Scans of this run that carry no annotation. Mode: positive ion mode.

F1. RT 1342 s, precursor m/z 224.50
67.0547:21% / 79.0542:21% / 81.0695:25% / 91.0545:21% /
93.0703:30% / 95.0871:24% / 119.0844:22% / 121.1002:26% /
131.0838:19% / 133.1002:24% / 135.1179:30% / 145.1005:23% /
149.0244:78% / 163.1483:32% / 205.1604:100% / 206.1650:26% /
207.1726:26% / 220.1839:37%

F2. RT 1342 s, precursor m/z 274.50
57.0693:6% / 67.0528:4% / 81.0684:6% / 95.0842:4% /
109.1005:2% / 121.0269:3% / 133.0985:3% / 135.1158:3% /
149.0224:100% / 150.0254:12% / 158.1536:4% / 205.0851:6% /
245.2268:3% / 256.2992:5% / 261.2192:3% / 263.2341:5% /
270.2789:28% / 271.2815:6%

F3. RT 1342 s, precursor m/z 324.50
95.0847:12% / 97.0988:11% / 123.1147:10% / 139.1124:11% /
185.1178:23% / 241.1808:24% / 245.2258:10% / 263.2356:22% /
281.2486:100% / 282.2498:23% / 299.2625:25% / 304.3003:13% /
307.2514:14% / 312.3605:52% / 313.2746:60% / 314.2781:12% /
315.2529:21% / 316.2625:13%

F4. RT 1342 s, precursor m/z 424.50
171.1380:73% / 283.2620:41% / 363.3272:37% / 375.3244:39% /
387.3275:76% / 389.3369:53% / 391.3410:51% / 401.3415:48% /
403.3537:83% / 405.3591:100% / 407.3360:37% / 409.3250:37% /
411.3261:61% / 413.3404:78% / 415.3566:66% / 417.3378:41% /
419.3491:61% / 421.3437:39%

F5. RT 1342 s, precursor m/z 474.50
223.1682:19% / 239.1499:19% / 263.2357:21% / 413.3416:19% /
415.3562:99% / 416.3607:32% / 431.3510:25% / 433.3665:100% /
434.3710:39% / 447.3473:25% / 449.3631:25% / 451.3761:21% /
457.3634:24% / 461.3554:22% / 463.3716:23% / 465.3667:20% /
469.3864:71% / 470.3927:27%

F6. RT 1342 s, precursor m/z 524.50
279.2311:21% / 281.0510:29% / 347.2949:39% / 467.3872:25% /
485.3987:31% / 501.3935:82% / 502.3979:30% / 503.4089:96% /
504.4126:41% / 505.4230:46% / 507.3451:68% / 508.3484:30% /
509.3535:23% / 517.3872:37% / 519.4026:45% / 520.4005:20% /
521.4192:100% / 522.4233:48%

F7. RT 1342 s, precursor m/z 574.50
279.2331:48% / 521.4229:33% / 523.4415:26% / 541.4595:20% /
550.6295:30% / 551.3739:22% / 553.3922:25% / 555.4402:21% /
557.3663:47% / 557.4568:27% / 559.4689:78% / 560.4805:39% /
561.4108:67% / 561.4796:33% / 562.4164:23% / 563.4296:100% /
564.4320:39% / 565.4397:22%

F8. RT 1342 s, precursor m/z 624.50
279.2300:49% / 573.4499:57% / 575.4637:57% / 591.4609:60% /
601.4733:43% / 603.4005:54% / 605.4163:83% / 606.4230:48% /
607.4404:59% / 609.4531:64% / 610.1802:57% / 611.4581:49% /
613.4397:92% / 614.4443:48% / 615.4427:100% / 616.4474:43% /
617.4568:82% / 619.4783:47%

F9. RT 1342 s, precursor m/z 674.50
184.0744:18% / 495.2685:20% / 551.3322:23% / 552.3343:12% /
607.3966:31% / 608.3992:18% / 650.4462:17% / 651.4556:36% /
652.4601:18% / 653.4410:16% / 655.4353:12% / 659.4485:11% /
661.3964:20% / 663.4576:100% / 664.4628:49% / 665.4597:27% /
667.4238:12% / 672.5185:13%

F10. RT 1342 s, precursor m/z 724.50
184.0718:79% / 663.4559:19% / 664.4558:10% / 680.4332:11% /
701.4108:26% / 701.5588:100% / 702.4127:24% / 702.5626:54% /
703.4008:19% / 703.5533:23% / 704.5590:11% / 705.4855:22% /
706.4751:9% / 707.4734:15% / 709.4969:11% / 715.4778:11% /
716.5604:20% / 721.5054:10%

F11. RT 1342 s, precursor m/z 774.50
751.3960:66% / 752.5132:36% / 753.5131:38% / 754.5411:69% /
755.5239:74% / 756.5527:45% / 757.4724:49% / 758.2244:43% /
758.5643:51% / 759.2216:41% / 759.5475:66% / 760.5703:52% /
761.5596:99% / 763.5454:100% / 766.6870:61% / 767.5081:46% /
770.5211:72% / 771.5230:44%

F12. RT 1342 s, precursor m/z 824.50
575.4990:70% / 576.4967:32% / 800.6021:48% / 801.5786:64% /
802.6004:59% / 803.5720:51% / 804.5767:46% / 805.5552:100% /
806.5463:46% / 809.5508:48% / 811.5402:45% / 812.5884:71% /
813.5900:81% / 814.6050:29% / 815.5558:78% / 817.5668:77% /
818.5769:62% / 819.5856:61%

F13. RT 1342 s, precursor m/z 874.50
298.9925:36% / 575.5034:90% / 576.5040:40% / 599.5065:76% /
600.5157:32% / 601.5171:62% / 602.5251:47% / 603.5381:93% /
627.5334:36% / 851.5562:61% / 853.5797:64% / 854.5739:35% /
855.5929:36% / 856.5427:41% / 857.5347:100% / 858.5223:49% /
859.5509:44% / 874.4995:90%

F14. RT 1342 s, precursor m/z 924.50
298.9968:24% / 627.5325:61% / 628.5529:19% / 887.5618:17% /
901.5266:100% / 902.5328:52% / 903.5385:48% / 905.5922:34% /
907.5474:28% / 909.5536:44% / 910.5669:24% / 911.4719:30% /
911.5803:36% / 912.4633:28% / 913.4551:21% / 913.6083:20% /
915.5915:18% / 920.6617:21%

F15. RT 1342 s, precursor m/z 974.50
309.2800:36% / 507.3224:44% / 950.5408:53% / 951.5314:52% /
951.5950:34% / 952.6768:33% / 955.5764:48% / 957.6575:32% /
957.7849:42% / 958.6743:44% / 959.6659:49% / 960.6669:39% /
961.4636:39% / 963.4722:100% / 964.4788:79% / 965.4709:59% /
969.5855:49% / 970.3022:31%

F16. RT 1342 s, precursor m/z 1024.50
571.3232:39% / 581.3619:45% / 583.2496:34% / 1000.6758:49% /
1001.1810:45% / 1001.6915:100% / 1004.5881:64% / 1007.5980:55% /
1008.6895:49% / 1011.5694:60% / 1012.5349:60% / 1012.6971:34% /
1013.6276:34% / 1014.6461:56% / 1015.6451:66% / 1016.6873:64% /
1018.5434:34% / 1022.7197:60%

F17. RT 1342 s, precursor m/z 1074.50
619.3243:11% / 1011.5682:18% / 1052.5918:19% / 1053.7175:12% /
1055.6462:18% / 1056.6155:13% / 1057.5959:11% / 1060.6696:11% /
1062.6726:13% / 1063.6364:20% / 1064.5825:16% / 1066.7404:12% /
1067.6414:100% / 1068.6527:92% / 1069.6569:33% / 1070.6429:18% /
1071.6719:16% / 1072.6958:11%

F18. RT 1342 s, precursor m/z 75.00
50.0146:4% / 51.0214:6% / 53.0011:20% / 53.0378:16% /
55.0533:6% / 57.0569:3% / 58.0278:3% / 58.0626:4% /
59.0483:100% / 60.0434:46% / 61.0306:20% / 65.0363:6% /
67.0525:4% / 68.0483:5% / 69.0437:21% / 70.0630:11% /
72.0463:7% / 73.0566:4%

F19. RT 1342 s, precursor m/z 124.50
59.0500:100% / 65.0396:67% / 72.0827:25% / 73.0655:84% /
77.0394:46% / 79.0548:29% / 91.0539:26% / 93.0588:42% /
106.0657:30% / 107.0756:29% / 108.0801:64% / 109.0122:32% /
117.0603:24% / 118.0879:54% / 120.0818:30% / 121.0297:44% /
121.0883:29% / 122.0969:67%

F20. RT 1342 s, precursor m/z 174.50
55.0543:10% / 57.0693:13% / 73.0645:15% / 81.0702:9% /
91.0533:8% / 93.0673:13% / 102.0907:18% / 107.0804:9% /
117.0645:9% / 135.1134:9% / 149.0230:25% / 158.0962:10% /
158.1529:100% / 159.1562:14% / 163.0382:9% / 163.1379:10% /
170.0958:15% / 172.1008:10%

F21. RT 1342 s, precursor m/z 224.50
67.0541:19% / 79.0537:24% / 81.0700:23% / 91.0534:21% /
93.0685:27% / 95.0851:28% / 119.0852:20% / 121.1006:19% /
131.0842:24% / 133.0993:21% / 135.1159:22% / 149.0223:75% /
163.1493:36% / 205.1589:100% / 206.1618:23% / 207.1735:22% /
219.1765:30% / 220.1809:47%

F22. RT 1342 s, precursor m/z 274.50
57.0691:6% / 67.0536:7% / 81.0683:7% / 95.0841:8% /
109.0999:4% / 121.0277:4% / 121.1000:4% / 123.1151:4% /
135.1148:4% / 149.0222:100% / 150.0259:12% / 158.1527:6% /
205.0870:7% / 245.2241:4% / 256.2992:5% / 263.2370:4% /
270.2791:35% / 271.2814:10%

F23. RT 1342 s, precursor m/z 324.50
81.0692:12% / 97.1003:12% / 121.1011:13% / 139.1103:13% /
185.1167:23% / 241.1790:23% / 245.2259:14% / 253.2483:14% /
263.2354:31% / 281.2473:100% / 282.2488:22% / 299.2584:24% /
312.3606:42% / 313.2727:64% / 313.3657:12% / 314.2766:16% /
315.2487:19% / 319.2773:13%

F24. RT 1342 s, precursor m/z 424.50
171.1391:88% / 185.1183:60% / 195.1236:48% / 283.2626:40% /
375.3281:38% / 387.3286:71% / 389.3429:61% / 391.3492:48% /
401.3428:58% / 403.3495:87% / 405.3622:100% / 407.3520:41% /
411.3291:59% / 413.3413:60% / 415.3587:81% / 417.3488:36% /
419.3523:48% / 421.3435:48%

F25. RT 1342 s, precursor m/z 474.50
263.2364:20% / 397.3484:17% / 405.3734:18% / 415.3570:92% /
416.3596:35% / 431.3523:21% / 433.3665:100% / 434.3709:41% /
435.3723:18% / 447.3477:20% / 449.3617:23% / 451.3773:25% /
457.3592:18% / 459.3767:17% / 463.3701:19% / 465.3628:19% /
469.3874:70% / 470.3923:33%

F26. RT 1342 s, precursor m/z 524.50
281.0498:20% / 347.2943:32% / 391.3563:17% / 467.3882:22% /
485.3979:24% / 487.4123:18% / 501.3946:61% / 502.3962:24% /
503.4082:91% / 504.4109:35% / 505.4221:35% / 507.3425:58% /
508.3504:24% / 509.3534:17% / 517.3826:32% / 519.4030:34% /
521.4182:100% / 522.4218:51%

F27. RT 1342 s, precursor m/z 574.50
279.2314:42% / 521.4208:37% / 523.4365:19% / 539.4335:19% /
550.6280:37% / 551.3724:22% / 553.3895:23% / 555.4393:20% /
557.3623:42% / 557.4538:29% / 559.4696:76% / 560.4745:30% /
561.4107:81% / 561.4755:32% / 562.4164:37% / 563.4284:100% /
564.4326:36% / 565.4439:20%

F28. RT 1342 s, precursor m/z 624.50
573.4514:41% / 591.4620:39% / 603.4041:57% / 603.5312:48% /
605.4193:74% / 606.4256:38% / 607.4423:59% / 609.4559:66% /
610.1854:48% / 611.4520:41% / 613.4424:99% / 614.4470:47% /
615.4485:100% / 616.4543:41% / 617.4584:76% / 618.4680:46% /
619.4790:58% / 621.4184:44%

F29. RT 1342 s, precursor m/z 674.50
184.0743:20% / 495.2656:26% / 551.3313:30% / 552.3343:12% /
607.3940:40% / 608.3962:20% / 650.4536:20% / 651.4591:37% /
652.4559:19% / 653.4387:19% / 655.4075:12% / 661.3991:22% /
663.4528:100% / 664.4611:50% / 665.4582:27% / 667.3836:16% /
669.3948:12% / 671.4171:14%

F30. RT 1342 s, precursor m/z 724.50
184.0728:76% / 663.4508:15% / 664.4561:11% / 680.4413:13% /
701.4109:36% / 701.5615:100% / 702.4147:23% / 702.5609:51% /
703.4360:14% / 703.5667:27% / 704.5709:13% / 705.4702:32% /
707.4820:20% / 711.4974:10% / 713.4419:10% / 716.5270:18% /
719.4984:13% / 721.4839:14%

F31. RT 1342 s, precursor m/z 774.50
184.0741:34% / 751.3934:100% / 752.4084:36% / 754.5236:43% /
755.5527:63% / 757.5212:50% / 758.5492:46% / 759.5268:43% /
760.5799:47% / 761.5634:70% / 763.5347:51% / 765.5405:48% /
766.6819:45% / 767.5320:56% / 769.5580:41% / 770.5289:39% /
771.4877:48% / 772.5336:36%

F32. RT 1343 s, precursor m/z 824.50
184.0720:41% / 575.5019:86% / 576.5114:49% / 801.6058:51% /
803.5200:36% / 803.6175:44% / 804.7119:38% / 805.5554:77% /
807.4550:34% / 809.5018:35% / 812.6094:100% / 813.5864:57% /
814.5920:50% / 815.6272:47% / 816.5880:37% / 817.5485:57% /
818.5524:37% / 821.5729:36%

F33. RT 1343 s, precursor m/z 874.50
298.9952:37% / 575.5073:87% / 599.5056:67% / 601.5197:65% /
603.5343:97% / 604.5391:39% / 627.5342:34% / 851.5524:39% /
852.5613:37% / 854.5778:41% / 855.5563:49% / 857.5399:78% /
858.5392:36% / 859.5361:44% / 861.5621:39% / 863.5859:41% /
871.5743:51% / 874.5012:100%

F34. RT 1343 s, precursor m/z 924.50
298.9940:18% / 627.5264:18% / 887.5596:19% / 901.5162:100% /
902.5176:64% / 903.5480:33% / 904.5651:20% / 908.5394:18% /
909.5447:36% / 910.5457:26% / 911.4578:55% / 912.4709:30% /
912.5621:17% / 913.4388:34% / 919.4876:14% / 920.7318:14% /
921.4929:19% / 924.5032:25%

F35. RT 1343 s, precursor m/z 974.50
469.3798:100% / 470.3876:44% / 491.3726:42% / 507.3314:96% /
517.3815:52% / 519.3364:40% / 521.4135:52% / 529.3354:54% /
533.3634:55% / 951.5588:48% / 953.5217:50% / 957.6764:47% /
959.6639:48% / 963.4790:81% / 964.4835:48% / 964.6145:53% /
971.2847:48% / 972.6484:42%

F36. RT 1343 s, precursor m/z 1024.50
469.3899:64% / 507.3542:62% / 519.4113:52% / 556.4529:56% /
559.3792:53% / 561.4094:65% / 567.2837:49% / 577.3870:100% /
579.4036:62% / 1003.5824:73% / 1005.6161:69% / 1006.5863:56% /
1011.6204:49% / 1011.7083:87% / 1012.6780:66% / 1014.6583:75% /
1021.6014:52% / 1022.7438:64%

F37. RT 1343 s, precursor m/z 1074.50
577.3859:12% / 579.4056:16% / 599.3547:15% / 629.4339:13% /
1011.6078:27% / 1051.6073:19% / 1055.7081:12% / 1057.6860:14% /
1058.5641:14% / 1059.6943:26% / 1066.6755:14% / 1066.7217:15% /
1067.2244:12% / 1067.6443:100% / 1068.2351:15% / 1068.6438:71% /
1069.6339:36% / 1070.6790:23%

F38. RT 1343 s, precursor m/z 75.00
50.0161:3% / 51.0240:5% / 53.0026:12% / 53.0391:15% /
55.0539:3% / 58.0298:4% / 58.0643:4% / 59.0052:4% /
59.0498:100% / 60.0450:31% / 60.0828:3% / 61.0329:11% /
65.0372:6% / 68.0489:4% / 69.0448:18% / 70.0655:7% /
72.0457:4% / 72.0821:4%

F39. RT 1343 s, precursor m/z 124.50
58.0663:17% / 59.0499:100% / 65.0394:54% / 67.0547:16% /
73.0645:51% / 77.0383:36% / 91.0558:25% / 93.0591:30% /
103.0547:18% / 106.0669:25% / 107.0744:37% / 108.0814:41% /
109.0116:36% / 109.0807:23% / 118.0872:24% / 120.0819:21% /
121.0298:30% / 122.0966:56%

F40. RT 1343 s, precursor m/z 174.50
57.0692:9% / 73.0628:13% / 81.0683:7% / 91.0532:7% /
93.0601:12% / 102.0905:18% / 107.0790:8% / 117.0620:8% /
120.0803:7% / 121.0273:7% / 135.1066:11% / 149.0220:24% /
158.0960:11% / 158.1533:100% / 159.1564:13% / 163.0376:10% /
170.0959:10% / 172.1033:9%

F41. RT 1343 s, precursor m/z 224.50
67.0521:22% / 79.0524:21% / 81.0690:21% / 91.0525:19% /
93.0690:31% / 95.0843:26% / 107.0851:22% / 121.0262:20% /
121.0971:23% / 133.1001:28% / 135.1160:22% / 145.0986:20% /
149.0217:82% / 163.1468:23% / 205.1581:100% / 207.1704:25% /
217.1050:22% / 220.1803:45%

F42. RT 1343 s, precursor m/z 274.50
57.0688:6% / 67.0532:5% / 81.0684:6% / 95.0836:6% /
109.0994:4% / 121.0273:4% / 121.1002:3% / 133.0992:3% /
135.1150:5% / 149.0216:100% / 150.0242:11% / 158.1520:6% /
205.0853:5% / 245.2254:4% / 256.2964:6% / 263.2325:5% /
270.2776:31% / 271.2830:6%

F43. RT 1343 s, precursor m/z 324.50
57.0705:12% / 81.0709:15% / 95.0856:13% / 97.1013:11% /
121.1016:13% / 141.1269:12% / 185.1182:21% / 241.1803:19% /
245.2288:12% / 263.2360:18% / 281.2483:100% / 282.2509:25% /
299.2584:22% / 307.2583:12% / 312.3633:46% / 313.2744:68% /
314.2796:19% / 315.2546:22%

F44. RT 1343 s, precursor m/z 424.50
171.1376:63% / 195.1243:32% / 283.2644:28% / 363.3242:30% /
385.3106:28% / 387.3268:61% / 389.3412:59% / 391.3425:47% /
401.3403:46% / 403.3521:75% / 405.3562:100% / 406.3542:36% /
407.3386:49% / 411.3246:55% / 413.3399:71% / 415.3568:79% /
419.3495:49% / 421.3424:47%

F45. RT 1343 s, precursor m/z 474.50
263.2359:18% / 291.2293:18% / 367.3555:19% / 397.3458:17% /
403.3574:17% / 405.3705:15% / 415.3559:100% / 416.3611:39% /
431.3524:21% / 433.3660:96% / 434.3704:41% / 447.3465:18% /
449.3594:19% / 451.3762:21% / 457.3581:16% / 463.3700:17% /
469.3858:63% / 470.3917:31%

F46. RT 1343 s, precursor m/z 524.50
281.0489:18% / 347.2928:28% / 391.3565:22% / 467.3840:21% /
485.3950:26% / 501.3906:52% / 502.3941:20% / 503.4074:90% /
504.4081:38% / 505.4217:40% / 507.3401:56% / 508.3471:25% /
509.3495:18% / 517.3820:28% / 519.4009:33% / 520.4056:16% /
521.4156:100% / 522.4210:55%

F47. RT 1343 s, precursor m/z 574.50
279.2308:48% / 521.4194:46% / 522.4236:21% / 523.4340:21% /
539.4344:22% / 550.6291:33% / 551.3651:21% / 553.3892:23% /
557.3611:45% / 557.4509:27% / 558.3674:21% / 559.4687:93% /
560.4743:34% / 561.4094:100% / 561.4767:24% / 562.4160:53% /
563.4258:94% / 564.4291:35%

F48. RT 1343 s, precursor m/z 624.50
573.4509:41% / 591.4593:50% / 601.3854:38% / 601.4904:39% /
603.4050:41% / 603.5270:42% / 605.4152:74% / 607.4368:56% /
609.4540:63% / 610.1807:48% / 611.4443:41% / 613.4423:100% /
614.4474:48% / 615.4484:75% / 616.4437:41% / 617.4558:63% /
619.4744:53% / 621.4400:49%

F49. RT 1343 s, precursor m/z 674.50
184.0742:20% / 495.2674:23% / 496.2718:11% / 551.3309:26% /
552.3339:11% / 607.3917:37% / 608.3977:18% / 650.4479:19% /
651.4567:35% / 652.4629:18% / 655.4089:10% / 659.4412:12% /
661.4102:24% / 663.4572:100% / 664.4601:52% / 665.4606:31% /
671.4208:12% / 672.5245:10%

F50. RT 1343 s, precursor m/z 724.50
184.0721:75% / 663.4537:16% / 680.4436:11% / 701.4053:38% /
701.5559:100% / 702.4122:30% / 702.5627:50% / 703.4231:20% /
703.5558:27% / 704.5612:11% / 705.4586:25% / 707.4716:19% /
708.4919:14% / 709.4965:18% / 713.4927:21% / 716.5529:12% /
719.4870:14% / 721.4838:18%

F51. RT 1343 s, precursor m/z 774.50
743.5723:35% / 751.4118:97% / 752.5181:37% / 753.5118:60% /
757.5455:48% / 758.2188:38% / 758.5654:38% / 759.2250:45% /
759.5719:42% / 761.5806:100% / 762.5539:48% / 763.5340:42% /
764.5683:33% / 765.5354:61% / 766.5565:44% / 769.5665:41% /
771.5171:55% / 772.5264:34%

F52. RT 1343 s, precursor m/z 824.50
575.5032:99% / 576.5107:66% / 801.5228:52% / 801.5944:78% /
802.5544:90% / 803.5991:65% / 804.7145:59% / 805.5587:97% /
806.5567:60% / 807.5693:50% / 809.5455:80% / 811.5496:100% /
812.6031:76% / 813.5995:62% / 815.5762:79% / 817.5475:92% /
817.6323:52% / 819.5753:61%

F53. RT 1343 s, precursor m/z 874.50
298.9955:32% / 575.5054:63% / 576.5085:37% / 599.5071:70% /
600.5039:28% / 601.5168:53% / 602.5302:33% / 603.5335:63% /
851.5360:35% / 852.5449:36% / 854.5738:31% / 855.5849:38% /
856.5643:44% / 857.5244:54% / 858.5739:28% / 859.5452:32% /
864.5917:36% / 874.4910:100%

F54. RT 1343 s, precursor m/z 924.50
298.9891:18% / 627.5320:27% / 628.5324:25% / 629.5399:18% /
900.4908:14% / 901.5084:100% / 902.5133:52% / 903.5438:34% /
904.5635:26% / 907.5389:22% / 908.5700:20% / 909.5399:34% /
911.4653:73% / 912.4609:34% / 913.4815:22% / 914.5855:19% /
921.4734:16% / 921.9903:14%

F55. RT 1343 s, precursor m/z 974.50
459.3289:32% / 469.3851:76% / 491.3622:63% / 507.3410:63% /
950.5692:38% / 951.5226:49% / 952.5460:31% / 954.6721:35% /
957.6520:56% / 958.2001:47% / 958.6739:46% / 960.6514:56% /
961.5306:37% / 963.4897:67% / 964.5092:90% / 964.6007:46% /
965.5039:100% / 968.6425:40%

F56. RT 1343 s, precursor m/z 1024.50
469.3928:55% / 521.4181:31% / 561.4040:38% / 571.3321:38% /
577.3862:100% / 1000.6570:55% / 1001.7116:47% / 1002.2238:32% /
1002.7123:55% / 1002.8159:34% / 1010.6400:58% / 1011.6948:40% /
1012.5394:38% / 1014.6661:38% / 1015.6171:32% / 1021.6158:38% /
1022.6470:38% / 1022.7073:51%

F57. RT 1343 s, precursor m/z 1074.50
577.3862:10% / 616.3353:12% / 1011.5772:15% / 1053.7781:11% /
1057.7001:13% / 1059.6866:12% / 1060.6523:22% / 1061.6328:12% /
1063.6434:19% / 1063.7253:12% / 1065.7344:12% / 1067.6488:100% /
1068.6473:75% / 1069.6547:37% / 1070.6400:11% / 1070.7289:13% /
1071.6241:17% / 1072.6456:10%

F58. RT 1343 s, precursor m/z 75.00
50.0155:2% / 52.0307:3% / 53.0018:6% / 53.0372:14% /
57.0615:4% / 58.0279:4% / 58.0645:4% / 59.0478:100% /
60.0439:36% / 60.0799:3% / 61.0342:13% / 65.0372:7% /
67.0535:3% / 68.0474:7% / 69.0435:23% / 70.0646:10% /
72.0445:3% / 72.0791:4%

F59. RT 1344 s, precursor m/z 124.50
58.0635:23% / 59.0494:100% / 60.0441:37% / 65.0370:62% /
72.0797:26% / 73.0646:58% / 77.0382:47% / 91.0536:31% /
93.0561:45% / 103.0532:24% / 107.0733:34% / 108.0809:55% /
109.0092:28% / 114.0917:25% / 118.0852:46% / 121.0275:30% /
121.0848:26% / 122.0943:72%

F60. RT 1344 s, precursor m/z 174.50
57.0691:12% / 73.0648:9% / 102.0900:14% / 107.0740:7% /
130.0654:8% / 135.1046:15% / 143.0727:7% / 149.0219:20% /
150.1235:6% / 152.1427:9% / 156.0826:8% / 157.0853:7% /
158.0982:12% / 158.1533:100% / 159.1568:11% / 163.1223:10% /
170.0970:16% / 172.1068:13%

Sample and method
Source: Homo sapiens
Acquired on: TripleTOF 5600+
Clinical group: NASH with hepatocellular carcinoma
Method: SWATH positive mode
Material: serum
Data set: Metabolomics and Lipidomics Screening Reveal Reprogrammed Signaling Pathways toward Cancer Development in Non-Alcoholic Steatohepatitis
